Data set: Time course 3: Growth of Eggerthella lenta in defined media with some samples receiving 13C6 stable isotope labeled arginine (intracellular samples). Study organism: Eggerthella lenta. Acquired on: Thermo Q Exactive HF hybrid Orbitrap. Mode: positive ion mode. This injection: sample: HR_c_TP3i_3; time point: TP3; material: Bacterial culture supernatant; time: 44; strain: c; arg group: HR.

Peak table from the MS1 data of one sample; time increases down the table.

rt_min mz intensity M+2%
8.77 274.2744 3.5e4 -
8.78 92.0370 1.6e5 -
8.78 214.1191 1.3e5 -
8.78 77.0374 9.4e4 -
8.78 213.9750 5.3e4 -
8.78 195.1226 5.1e4 -
8.78 90.0736 4.5e4 -
8.79 214.1157 1.3e5 -
8.79 61.0398 1.1e5 -
8.80 546.2222 1.2e5 -
8.80 210.1850 4.2e4 -
8.81 226.0871 1.8e5 -
8.81 106.0499 7.4e4 -
8.81 388.1819 6.6e4 -
8.81 213.9668 3.8e4 -
8.81 462.1474 3.5e4 -
8.82 95.0492 2.9e5 -
8.82 304.0303 6.8e4 -
8.82 149.0234 3.9e4 -
8.83 114.0915 3.4e5 -
8.83 214.1470 3.0e5 -
8.83 100.1122 1.4e5 -
8.83 131.1293 6.5e4 -
8.83 74.0993 5.4e4 -
8.83 209.0922 3.9e4 -
8.83 196.1459 3.5e4 -
8.83 218.2120 3.4e4 -
8.84 214.1088 3.1e5 -
8.84 214.1446 2.5e5 -
8.84 88.0758 1.9e5 -
8.84 214.0636 1.9e5 -
8.84 106.0499 6.6e4 -
8.84 196.1866 5.9e4 -
8.84 213.9672 4.2e4 -
8.84 190.1231 3.8e4 -
8.85 218.1535 5.4e4 -
8.86 196.1800 1.8e5 -
8.86 118.0691 4.8e4 -
8.88 90.0550 3.7e5 -
8.88 75.0999 3.1e5 -
8.88 70.0652 2.0e5 -
8.88 343.1239 1.7e5 -
8.88 360.1502 1.6e5 -
8.88 214.1508 1.4e5 -
8.88 215.1050 1.0e5 -
8.88 214.1223 8.2e4 -
8.88 196.1836 6.7e4 -
8.88 163.0602 4.8e4 -
8.89 325.1136 9.0e4 -
8.90 92.0370 1.9e5 -
8.91 196.1657 4.5e5 -
8.91 211.1771 2.0e5 -
8.91 216.0808 1.1e5 -
8.91 206.0668 3.9e4 -
8.94 214.9720 1.3e5 -
8.94 172.1528 5.9e4 -
8.94 198.1738 4.5e4 -
8.95 95.0492 2.7e5 -
8.95 198.1769 2.7e5 -
8.95 214.0671 2.7e5 -
8.95 214.1155 1.5e5 -
8.95 215.0806 7.7e4 -
8.95 216.0738 7.4e4 -
8.95 214.1717 4.3e4 -
8.95 100.0774 3.9e4 -
8.96 132.1045 4.9e4 -
8.96 118.0884 3.7e4 -
8.97 90.0551 4.7e5 -
8.97 494.8123 2.8e5 -
8.97 70.0652 2.1e5 -
8.97 136.0619 1.4e5 -
8.97 197.1676 8.6e4 -
8.97 196.2203 6.4e4 -
8.97 492.8172 4.6e4 -
8.97 159.0265 4.5e4 -
8.97 512.8230 4.1e4 -
8.97 274.2742 3.9e4 -
8.97 288.1964 3.4e4 -
8.98 103.1231 2.8e5 -
8.98 214.1121 2.5e5 -
8.98 142.0039 2.1e5 -
8.98 196.1560 9.9e4 -
8.98 196.1522 6.5e4 -
8.98 453.7856 6.0e4 -
8.98 303.8841 4.9e4 -
8.98 158.0349 4.6e4 -
8.98 196.1898 3.9e4 -
8.99 214.0597 1.2e5 -
8.99 91.1132 8.8e4 -
8.99 219.0481 5.8e4 -
8.99 125.9864 4.4e4 -
9.01 75.0998 2.5e5 -
9.01 495.8141 4.2e4 -
9.06 222.1662 1.8e5 -
9.06 215.1049 9.6e4 -
9.07 105.0448 1.9e5 -
9.07 213.2125 1.1e5 -
9.07 233.1220 6.2e4 -
9.07 118.0691 5.9e4 -
9.07 157.0837 5.8e4 -
